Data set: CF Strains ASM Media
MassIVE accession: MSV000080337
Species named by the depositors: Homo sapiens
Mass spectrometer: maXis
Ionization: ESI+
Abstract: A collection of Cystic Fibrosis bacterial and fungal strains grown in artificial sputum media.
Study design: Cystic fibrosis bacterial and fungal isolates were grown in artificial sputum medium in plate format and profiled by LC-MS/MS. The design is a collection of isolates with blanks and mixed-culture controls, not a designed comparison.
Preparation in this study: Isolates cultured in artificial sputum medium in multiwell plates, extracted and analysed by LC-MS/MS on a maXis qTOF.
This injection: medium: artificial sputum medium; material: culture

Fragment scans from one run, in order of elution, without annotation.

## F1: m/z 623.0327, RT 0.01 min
+++ >20%: 393.9706	455.9844	477.9889	540.0064	558.0227	623.0283
++ 5-20%: 289.9422	373.9648	395.9699	413.9763	415.9766	475.9940	478.9859	541.0103

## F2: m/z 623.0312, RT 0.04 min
+++ >20%: 393.9690	415.9690	455.9861	477.9911	540.0060	541.0101	558.0226	623.0341
++ 5-20%: 329.9612	331.9511	373.9684	391.9706	413.9674	416.9561

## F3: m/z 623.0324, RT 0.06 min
+++ >20%: 351.9628	455.9813	457.9799	477.9894	540.0054	558.0165	623.0295
++ 5-20%: 125.9917	131.8339	289.9431	413.9768	475.9937	541.0056	602.0170

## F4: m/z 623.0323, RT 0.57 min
+++ >20%: 243.9409	413.9769	415.9773	455.9870	475.9955	477.9901	496.0136	540.0067	558.0135	623.0323
++ 5-20%: 152.1715	256.9001	541.0009	602.0245

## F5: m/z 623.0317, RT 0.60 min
+++ >20%: 393.9703	415.9705	457.9796	477.9895	540.0038	558.0114	559.0186	623.0307
++ 5-20%: 289.9436	329.9687	353.9525	455.9874	475.9944	478.9799

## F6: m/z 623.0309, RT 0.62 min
+++ >20%: 455.9854	475.9926	477.9940	540.0082	558.0156	623.0366
++ 5-20%: 185.9494	268.9820	290.0117	331.9615	415.9688	457.9959	541.0071	620.7508

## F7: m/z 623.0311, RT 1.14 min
+++ >20%: 415.9690	455.9885	475.9930	477.9895	540.0074	623.0311
++ 5-20%: 290.0012	331.9548	332.9435	351.9549	457.9815	541.0081	558.0121	605.3018

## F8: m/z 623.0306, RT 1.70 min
+++ >20%: 455.9870	477.9859	540.0063	541.0035	558.0188	623.0311
++ 5-20%: 267.9455	331.9577	393.9679	415.9793	456.9853	457.9796	475.9937	493.9962

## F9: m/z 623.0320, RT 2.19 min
+++ >20%: 331.9559	351.9636	393.9705	415.9747	455.9724	475.9983	477.9883	540.0057	558.0145	623.0328
++ 5-20%: 289.9437	413.9731	478.9864	541.0114

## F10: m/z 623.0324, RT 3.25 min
+++ >20%: 331.9529	351.9637	393.9697	403.3354	455.9878	475.9914	477.9926	540.0067	541.0133	558.0198	623.0323
++ 5-20%: 415.9708	538.0950	621.2809

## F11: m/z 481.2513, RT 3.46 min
+++ >20%: 252.1208
++ 5-20%: 102.0571	123.0959	127.0889	139.0363	192.0818	214.0789	221.9358	236.1214	253.1235	255.1219	267.1415
+ <5%: 130.9953	253.0559

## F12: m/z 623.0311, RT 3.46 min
+++ >20%: 125.9932	455.9897	475.9948	477.9850	540.0027	558.0169	623.0291
++ 5-20%: 129.0993	185.9547	199.0675	248.9782	351.9584	393.9742	478.9962

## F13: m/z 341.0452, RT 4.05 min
+++ >20%: 133.0634	189.0547	206.0804
++ 5-20%: 103.0540	115.0534	117.0712	118.0454	136.0624	149.0226	161.0606	163.0387	190.0601	191.0657	246.9367

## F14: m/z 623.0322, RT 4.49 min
+++ >20%: 232.9903	289.9409	331.9524	413.9759	475.9979	477.9846	478.9845	540.0047	558.0148	623.0320
++ 5-20%: 287.9426	415.9756	455.9923	456.0435

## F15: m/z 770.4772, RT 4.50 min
+++ >20%: 473.2771
++ 5-20%: 116.0410	184.0782	189.1261	195.0798	199.1474	358.9077	360.1855	365.1066	461.0087	531.8599	551.2139	567.7548	740.4451

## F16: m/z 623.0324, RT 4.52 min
+++ >20%: 393.9720	455.9836	475.9941	477.9870	540.0051	623.0326
++ 5-20%: 125.9939	290.9272	291.9388	353.9533	391.9755	413.9703	415.9716	558.0153

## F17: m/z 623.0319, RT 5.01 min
+++ >20%: 393.9727	455.9920	477.9905	540.0043	623.0291
++ 5-20%: 100.9477	274.9336	289.9489	331.9561	351.9603	413.9773	475.9838	541.0082	558.0150

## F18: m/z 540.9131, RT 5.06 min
+++ >20%: 210.0667	352.9481	354.9460	379.0332	380.0333	381.0310	540.9134
++ 5-20%: 153.0014	202.9527	353.9485	355.9486	382.0329	444.9282	538.9158

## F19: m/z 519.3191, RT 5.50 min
+++ >20%: 260.1635	261.1668
++ 5-20%: 82.9486	95.1029	112.0860	133.8639	160.9733	225.9308	301.1783	316.8670	356.7682	366.1939	369.9198	378.8624

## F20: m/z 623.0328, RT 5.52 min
+++ >20%: 351.9572	413.9743	415.9723	455.9889	475.9904	477.9904	540.0068	541.0038	558.0103	621.4180	623.0293
++ 5-20%: 290.9272	331.9599	393.9732

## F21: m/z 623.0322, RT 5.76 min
+++ >20%: 245.9383	282.2793	393.9766	455.9870	475.9902	477.9863	540.0065	623.0312
++ 5-20%: 308.9626	384.0886	413.9744	438.2079	558.0227	620.4196

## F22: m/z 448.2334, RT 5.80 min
+++ >20%: 133.0648	134.0687
++ 5-20%: 105.0672	145.0466	151.0773	184.0700	215.0604	242.9391	298.8749	315.0263	335.1815	336.1924	375.2458	399.2338

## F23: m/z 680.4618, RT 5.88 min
+++ >20%: 219.1109	224.9698	496.9778	622.0274	623.4132	680.4619
++ 5-20%: 259.1256	412.3113	487.1271	527.0394	550.9904	574.1534	598.5859	678.3245

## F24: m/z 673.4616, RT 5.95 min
+++ >20%: 341.2072	359.2163	360.2182
++ 5-20%: 117.0980	165.1642	298.1879	317.2053	329.6905	333.0050	337.2363	341.2646	342.2102	358.1815	361.2315

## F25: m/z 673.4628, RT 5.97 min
+++ >20%: 341.2047	359.2178	360.2231
++ 5-20%: 117.0899	209.1086	222.1285	337.2376	342.2080	342.2460	344.4155	357.1741	357.1992	378.2245	585.0313

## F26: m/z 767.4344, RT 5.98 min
+++ >20%: 453.1866
++ 5-20%: 86.0956	109.0781	212.9115	291.0942	337.2420	357.1778	359.2205	379.3542	413.9437	449.2415	451.2870	451.8953	454.1917

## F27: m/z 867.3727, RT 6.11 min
+++ >20%: 453.1673	454.1726
++ 5-20%: 437.1935	455.1687
+ <5%: 288.0095	438.2015	438.8572	456.1736

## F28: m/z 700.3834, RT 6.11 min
+++ >20%: 286.1800	287.1833
++ 5-20%: 131.0023	148.9858	175.1332	183.0388	184.0723	288.1835	290.9282	292.0753	356.9826	437.1905	438.1912	594.9343

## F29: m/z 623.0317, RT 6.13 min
+++ >20%: 240.0258	308.9447	331.9525	393.9716	415.9708	437.1923	438.1956	458.0598	477.9908	540.0052	541.0032	558.0145	602.0579	623.0324

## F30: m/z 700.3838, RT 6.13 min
+++ >20%: 184.0727	286.1780	287.1860	437.1935
++ 5-20%: 119.0908	120.0864	123.0298	131.0067	151.0087	284.2129	288.1912	369.0866	438.1948	696.2348

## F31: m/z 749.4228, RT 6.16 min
+++ >20%: 437.1937	438.1980
++ 5-20%: 133.0671	152.9768	231.1144	236.9470	264.9271	355.1781	384.4040	456.9377	475.0368	543.2902	565.1672	605.5530

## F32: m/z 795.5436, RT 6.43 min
+++ >20%: 184.0729	795.5408
++ 5-20%: 95.0855	117.0906	171.1079	359.2168	437.1953	491.1086	546.2921	605.3356	605.5704	606.5834	614.7081	727.8636

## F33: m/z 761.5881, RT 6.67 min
+++ >20%: 184.0727	185.0802
++ 5-20%: 63.8853	185.1100	199.1714	235.2487	282.1491	309.6966	312.2520	355.1031	376.2475	496.3308	498.3434	544.6810

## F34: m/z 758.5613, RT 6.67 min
+++ >20%: 184.0726
++ 5-20%: 169.0262	196.0083	201.1090	211.1110	233.0707	244.0898	282.2827	286.1332	343.2283	375.1287	548.5478	621.1319	705.0592

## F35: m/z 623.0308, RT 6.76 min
+++ >20%: 331.9619	349.9709	393.9704	395.9625	455.9776	477.9922	540.0041	558.0139	623.0298
++ 5-20%: 475.9997	476.0811	478.9742	502.5276	513.9596

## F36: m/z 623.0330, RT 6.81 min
+++ >20%: 477.9900	524.2833	540.0084	541.0014	558.0090	621.4164	623.0305
++ 5-20%: 207.9515	246.9865	316.9341	349.9561	395.9605	502.6792	567.1155

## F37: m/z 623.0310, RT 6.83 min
+++ >20%: 353.9600	378.1584	393.9728	413.9700	415.9718	455.9883	475.9922	477.9902	507.9835	540.0057	558.0137	620.3734	621.4192	623.0312

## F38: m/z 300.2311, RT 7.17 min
+++ >20%: 159.0675	172.0752	298.2132	300.2285
++ 5-20%: 99.0413	131.0021	134.1008	160.0747	169.0907	173.0751	175.0645	177.0665	184.0786	185.0867

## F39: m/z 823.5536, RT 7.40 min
+++ >20%: 527.3173	528.3207
++ 5-20%: 101.0594	357.1894	526.2745	529.3232
+ <5%: 116.0710	279.2382	319.2421	341.2023	381.2669	423.2894	486.3285	528.3875

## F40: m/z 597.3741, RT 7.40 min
+++ >20%: 301.1377	319.2246	320.2282	595.3844
++ 5-20%: 125.0177	225.0770	260.9974	282.2325	297.0526	319.2725	330.9945	474.0102	532.4421	559.3033

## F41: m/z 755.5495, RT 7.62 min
+++ >20%: 184.0736
++ 5-20%: 97.1003	126.0579	165.0645	168.0687	185.0736	220.1536	247.0865	266.1546	286.1364	323.2754	527.0480	567.0398	577.8359

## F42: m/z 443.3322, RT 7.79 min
+++ >20%: 283.2617	443.3326
++ 5-20%: 115.0346	147.1183	168.0867	284.2632	305.2939	340.2956	340.3235	341.3174	346.1326	384.3569	429.1662	441.4047

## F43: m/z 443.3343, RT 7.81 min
+++ >20%: 443.3311
++ 5-20%: 81.0728	95.0835	120.0602	127.0888	197.0169	212.1490	261.1451	283.2643	284.2711	324.0119	364.3016	397.2378	433.7534

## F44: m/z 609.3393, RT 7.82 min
+++ >20%: 609.3386
++ 5-20%: 94.0820	135.1156	184.0692	211.0473	286.1295	311.2619	343.2758	352.2578	429.4502	451.2989	522.2895	569.2949	607.4741

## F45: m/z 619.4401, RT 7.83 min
+++ >20%: 321.2334	373.9602	455.9884	477.9798	540.0079	541.0123	558.0175	619.4390
++ 5-20%: 247.2426	315.2270	432.0866	461.2646	495.9982	580.3087

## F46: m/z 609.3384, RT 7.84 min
+++ >20%: 609.3388
++ 5-20%: 168.0146	184.0709	301.0677	322.8181	351.2440	357.2263	386.2338	451.2147	467.3707	469.3777	577.5254	592.5988	599.5000

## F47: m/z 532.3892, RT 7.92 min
+++ >20%: 111.0843	112.0754	153.1268	173.1288	183.1380	206.0895	221.0422	293.1902	342.3006	448.3562	464.3394	497.0392	529.2817	532.3862

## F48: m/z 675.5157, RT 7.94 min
+++ >20%: 321.2389	322.2419	377.2649	378.2707
++ 5-20%: 95.0854	176.0284	184.0713	195.9803	258.1118	320.8280	323.2430	324.2695	337.2841	379.2761

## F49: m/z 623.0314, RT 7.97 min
+++ >20%: 251.0868	311.9677	393.9735	395.9733	413.9746	415.9746	477.9940	483.4062	540.0137	540.0762	552.1389	558.0236	619.4336	623.0323

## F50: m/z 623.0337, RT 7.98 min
+++ >20%: 133.1084	245.9425	264.2681	351.9590	373.9633	393.9704	413.9819	415.9790	475.9950	477.9913	483.4098	540.0103	541.0059	623.0355

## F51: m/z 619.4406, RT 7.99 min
+++ >20%: 247.8999	265.1764	283.2623	343.2691	393.9712	394.9558	415.9616	475.9927	477.9915	540.0112	558.0233	558.1199	615.4826	619.4347

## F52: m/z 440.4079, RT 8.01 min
+++ >20%: 84.0841	98.9860	110.1103	133.0878	142.9460	168.0844	184.0757	195.1273	260.1186	281.1652	283.1486	331.1505	369.3316	423.3227

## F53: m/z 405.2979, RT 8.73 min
+++ >20%: 56.8965	113.0624	119.0842	124.0881	124.9993	148.0795	157.0976	182.0789	185.0962	223.9985	263.1599	265.2827	291.1548	347.1169

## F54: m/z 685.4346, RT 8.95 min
+++ >20%: 685.4356
++ 5-20%: 184.0732	495.2729	683.5020
+ <5%: 81.0335	214.9174	243.1156	439.3317	519.3594	547.4124	553.3228	575.4876	629.3482	664.4534

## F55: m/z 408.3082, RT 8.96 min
+++ >20%: 91.0548	108.0445	137.0985	145.0737	162.0748	166.0570	184.0717	193.0501	195.0901	206.1472	207.1583	249.1626	264.2706	283.2625

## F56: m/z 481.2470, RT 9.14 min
+++ >20%: 275.0797	481.2471
++ 5-20%: 119.0823	193.0999	227.0228	245.0381	253.0625	348.8937	354.2834	368.0872	405.2032	407.2331	425.1756	426.1849

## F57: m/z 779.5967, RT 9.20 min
+++ >20%: 184.0735	421.2912	422.2931
++ 5-20%: 141.1595	146.9874	185.0752	197.9686	381.2944	385.2462	420.3094	423.2961	462.3031	705.6505	723.4932

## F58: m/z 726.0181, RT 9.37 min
+++ >20%: 175.1314	215.1429	607.3973	664.4506	685.4355	686.4370	687.4392
++ 5-20%: 117.0907	133.0832	166.1288	184.0714	244.1636	291.2222	663.4543

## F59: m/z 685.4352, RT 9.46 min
+++ >20%: 685.4315
++ 5-20%: 113.0434	117.0926	118.0820	131.0294	182.1280	186.1227	348.1918	383.3053	389.2555	496.2713	551.5078	642.7835	683.4291

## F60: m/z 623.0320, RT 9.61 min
+++ >20%: 234.9987	264.2686	455.9785	475.9927	477.9816	540.0060	558.0182	621.4259	623.0308
++ 5-20%: 287.9282	290.9313	478.9972	602.0240	621.5283

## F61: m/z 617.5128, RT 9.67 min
+++ >20%: 86.1013	87.0445	156.1353	157.1280	245.9352	315.2845	355.0027	451.2159	455.9905	540.0052	614.7834	615.3701	615.5847	617.5110

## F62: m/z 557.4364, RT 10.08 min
+++ >20%: 95.0874	117.0905	131.0840	184.0673	194.0732	221.0896	270.2499	273.2154	282.2692	403.7102	515.3260	517.4039	523.0032	557.4340

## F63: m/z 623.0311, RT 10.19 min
+++ >20%: 252.2693	253.2743	264.2699	265.2703	282.2753	353.9640	475.9931	477.9818	478.9880	540.0041	558.0156	619.4335	620.3651	623.0305

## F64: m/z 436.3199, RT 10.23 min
+++ >20%: 433.6957	436.3213
++ 5-20%: 197.0142	213.0041	214.9873	231.0176	262.2032	320.2943	377.1694	380.2590	394.2998	401.1541	413.2318	420.3092

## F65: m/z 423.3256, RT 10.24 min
+++ >20%: 423.3244
++ 5-20%: 108.0445	138.0918	139.0911	168.0300	199.1096	242.2793	253.1445	321.0027	366.1672	383.2393	407.3020	416.0734	421.3107

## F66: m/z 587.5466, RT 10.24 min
+++ >20%: 587.5430
++ 5-20%: 69.0840	95.0855	109.1008	114.0900	130.1549	138.0918	209.1889	223.1397	225.1008	524.3771	528.4728	532.4193	585.4971

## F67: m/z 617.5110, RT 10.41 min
+++ >20%: 173.1369	309.2002	329.2035	331.9395	345.2164	361.1183	393.9726	478.0702	489.3013	540.0106	594.3864	615.4782	615.5931	617.5040

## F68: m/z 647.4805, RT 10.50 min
+++ >20%: 252.2706	264.2674	265.2727	282.2813	647.4816
++ 5-20%: 163.0911	178.1288	183.0224	212.2041	242.2917	246.2061	262.2549	437.3005	587.5497

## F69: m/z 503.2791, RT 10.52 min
+++ >20%: 457.2751	501.4478	503.2819
++ 5-20%: 109.1049	156.1398	173.1340	183.8354	186.1796	201.1511	219.0988	242.1957	373.3761	501.3420	501.3694

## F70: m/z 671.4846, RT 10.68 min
+++ >20%: 389.2248	671.4830
++ 5-20%: 154.1294	157.1250	235.1326	249.1655	263.2566	308.2252	333.2043	335.2101	339.2906	360.1853	384.3372	669.4178

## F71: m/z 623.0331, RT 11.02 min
+++ >20%: 126.1294	175.0568	197.1092	264.2656	277.2092	282.3158	327.2515	385.2307	540.0563	602.5950	619.3710	619.6219	621.3748	623.0255

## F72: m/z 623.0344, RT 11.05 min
+++ >20%: 200.0623	263.2900	264.2665	313.2775	438.8416	540.0098	554.3907	604.5887	605.6016	619.3661	620.3864	621.4110	621.4835	623.0333

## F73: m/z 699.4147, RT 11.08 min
+++ >20%: 699.4112
++ 5-20%: 184.1080	696.7393
+ <5%: 186.1175	204.1397	234.1069	304.2324	539.8580	549.3120	558.5192	599.4894	616.5878	623.3810	697.3744

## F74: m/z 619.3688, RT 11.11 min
+++ >20%: 183.0686	264.2674	282.2900	290.2847	338.3557	370.3528	425.4322	477.9824	478.1753	540.0113	558.0107	616.4484	616.5630	619.3644

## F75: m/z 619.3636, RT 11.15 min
+++ >20%: 455.9825	475.9994	540.0064	619.3685
++ 5-20%: 121.0995	208.8931	262.2454	264.2701	314.1835	321.2382	534.9595	540.0659	573.3801	617.5131

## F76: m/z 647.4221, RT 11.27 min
+++ >20%: 264.2682	282.2748	335.2140	535.2914	647.4250
++ 5-20%: 57.9570	123.1136	212.2418	219.2226	232.1096	265.2674	284.3001	591.3604	644.6108

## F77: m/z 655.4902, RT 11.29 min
+++ >20%: 655.4910
++ 5-20%: 185.1316	264.2599	289.2081	302.3005	317.2027	319.2198	370.2640	373.2327	374.2605	375.2379	417.3518	492.9001	637.4027

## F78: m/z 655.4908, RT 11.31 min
+++ >20%: 317.2063	373.2346	655.4916
++ 5-20%: 88.0470	132.9847	247.2400	262.2551	264.2697	264.3291	318.2116	319.2265	374.2392	653.4830	653.5237

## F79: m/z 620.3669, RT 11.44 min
+++ >20%: 117.0690	125.9910	262.2541	264.2672	264.3255	276.7426	282.9845	431.6780	458.3111	527.2900	540.0071	558.0208	618.5963	620.3635

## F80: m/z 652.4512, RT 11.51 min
+++ >20%: 264.2688	265.2746	276.2740	282.2748	283.2596	317.2120	318.2143	324.0561	339.3367	373.2304	376.3692	495.2642	551.3303	650.5543

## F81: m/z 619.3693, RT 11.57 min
+++ >20%: 264.2722	540.0068	619.3664
++ 5-20%: 105.0695	132.1061	262.2523	282.2727	283.2730	308.2858	362.3214	376.3103	393.9657	414.9685	576.5342

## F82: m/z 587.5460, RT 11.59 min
+++ >20%: 587.5464
++ 5-20%: 149.1316	156.1403	205.0441	255.1161	332.8859	354.7368	418.2628	459.3150	475.2716	498.4953	514.0646	543.3607	585.5049

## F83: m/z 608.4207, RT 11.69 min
+++ >20%: 608.4203
++ 5-20%: 156.1405	158.9700	166.0979	257.2547	264.2651	280.2601	394.2619	423.2707	510.4707	567.4257	593.4920	594.5433	605.5953

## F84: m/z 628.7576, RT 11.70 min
+++ >20%: 117.0904	140.9947	163.1476	175.1296	208.1359	244.1593	252.2733	313.2752	319.2233	322.2054	338.2612	563.3890	586.4267	626.5761

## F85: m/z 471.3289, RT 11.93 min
+++ >20%: 469.3892	471.3310
++ 5-20%: 186.0657	198.9917	200.9735	212.2359	230.2507	301.2815	334.3445	347.2466	357.1473	410.1903	454.4124	468.3617

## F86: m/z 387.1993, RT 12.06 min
+++ >20%: 341.1908	385.2574	387.1988
++ 5-20%: 116.0755	230.1366	283.1454	295.1820	296.1904	309.2039	321.1529	324.3312	326.9714	339.2410	367.2261

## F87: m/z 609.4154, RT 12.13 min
+++ >20%: 609.4158
++ 5-20%: 131.0863	134.0295	140.9752	148.9371	174.1347	179.1065	235.1723	249.1624	304.9709	383.2586	384.9689	418.2372	607.4841

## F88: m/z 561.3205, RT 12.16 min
+++ >20%: 559.3834	559.5118	561.3207
++ 5-20%: 117.9608	173.1127	218.9130	264.2632	281.2840	282.2888	299.3103	310.3605	360.9960	515.3107	536.0566

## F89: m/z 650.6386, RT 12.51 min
+++ >20%: 264.2661
++ 5-20%: 80.9458	216.9240	265.2343	265.2667	265.3055	282.2786	310.9921	355.2827	409.0277	412.4319	482.3255	536.3276	648.4280

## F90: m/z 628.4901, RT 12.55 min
+++ >20%: 560.5023	561.5051
++ 5-20%: 239.0016	266.2520	297.8756	355.4066	415.3157	433.2283	458.9498	514.0682	526.5282	558.6363	560.5711	561.6661

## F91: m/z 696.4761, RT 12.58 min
+++ >20%: 311.2877	560.5001	561.5043	692.4919
++ 5-20%: 85.0641	149.1317	233.1806	309.2743	492.4867	563.4121	592.5572	641.4157	692.4501	694.4235
